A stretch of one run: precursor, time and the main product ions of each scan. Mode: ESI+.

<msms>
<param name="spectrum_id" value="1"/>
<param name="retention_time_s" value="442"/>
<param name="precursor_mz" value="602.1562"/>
<moz>542.338 538.391 537.390 490.257 483.321 482.320 310.158 265.149 246.147 124.112</moz>
<intensity>1000 612 800 506 413 431 406 400 481 325</intensity>
</msms>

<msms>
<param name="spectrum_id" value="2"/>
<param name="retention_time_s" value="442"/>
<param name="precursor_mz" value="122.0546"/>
<moz>119.498 106.067</moz>
<intensity>56 1000</intensity>
</msms>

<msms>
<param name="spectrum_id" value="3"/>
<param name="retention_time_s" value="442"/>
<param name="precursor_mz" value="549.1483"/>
<moz>489.318 438.210 437.216 378.185 377.186 218.123 217.119 166.095 131.991 121.062</moz>
<intensity>470 612 709 396 1000 530 649 425 455 396</intensity>
</msms>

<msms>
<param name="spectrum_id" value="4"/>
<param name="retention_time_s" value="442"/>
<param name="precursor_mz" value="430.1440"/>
<moz>428.326 427.338 335.256 318.162 311.288 306.154 244.256 210.947 158.971 147.115</moz>
<intensity>236 447 230 1000 373 292 286 292 255 242</intensity>
</msms>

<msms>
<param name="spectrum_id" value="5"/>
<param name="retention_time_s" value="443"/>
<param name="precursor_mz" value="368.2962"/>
<moz>366.360 329.104 325.324 324.332 249.048 243.011 236.906 233.150 128.945 100.074</moz>
<intensity>733 866 800 1000 822 866 600 822 755 755</intensity>
</msms>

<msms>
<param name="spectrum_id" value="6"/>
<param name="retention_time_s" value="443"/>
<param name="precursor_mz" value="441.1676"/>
<moz>438.252 371.168 259.111 181.051 174.061 153.060 125.067 111.045 109.070 107.046</moz>
<intensity>447 394 415 734 362 553 489 404 1000 362</intensity>
</msms>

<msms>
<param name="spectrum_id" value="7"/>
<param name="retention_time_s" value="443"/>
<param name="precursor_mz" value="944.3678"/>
<moz>539.391 538.397 537.393 537.256 435.267 431.295 430.289 318.166 226.951 210.086</moz>
<intensity>127 436 682 59 117 456 1000 117 88 56</intensity>
</msms>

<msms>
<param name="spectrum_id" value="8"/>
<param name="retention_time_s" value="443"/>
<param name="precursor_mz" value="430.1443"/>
<moz>427.347 414.383 390.210 320.161 318.167 311.289 202.860 135.108 111.047 96.089</moz>
<intensity>522 522 609 402 1000 772 598 489 478 576</intensity>
</msms>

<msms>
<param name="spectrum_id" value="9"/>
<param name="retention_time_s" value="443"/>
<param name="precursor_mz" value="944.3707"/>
<moz>539.399 538.395 537.394 435.276 432.295 431.297 430.978 430.293 319.170 318.168</moz>
<intensity>112 208 493 114 61 251 34 1000 36 103</intensity>
</msms>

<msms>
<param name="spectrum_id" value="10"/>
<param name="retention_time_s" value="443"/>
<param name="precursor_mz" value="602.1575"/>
<moz>599.390 542.350 537.395 395.413 292.152 276.150 246.148 228.138 219.138 145.061</moz>
<intensity>350 847 847 320 1000 320 808 744 409 375</intensity>
</msms>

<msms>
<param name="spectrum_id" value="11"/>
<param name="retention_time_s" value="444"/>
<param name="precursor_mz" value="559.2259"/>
<moz>557.535 455.327 418.241 341.314 330.054 301.211 283.019 247.036 215.118 185.915</moz>
<intensity>406 388 406 496 414 1000 388 369 378 442</intensity>
</msms>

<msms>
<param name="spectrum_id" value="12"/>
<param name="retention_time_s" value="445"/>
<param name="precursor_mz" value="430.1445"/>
<moz>427.331 322.167 318.167 317.775 298.304 277.315 262.092 195.125 146.990 137.011</moz>
<intensity>203 228 1000 223 322 243 198 287 252 243</intensity>
</msms>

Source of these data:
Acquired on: maXis
This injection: method: Bruker maXis qTOF, positive ESI, C18 reversed phase LC-MS/MS; run type: standard; material: natural product library compound MLS001158468
Data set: NIH Natural Products Library
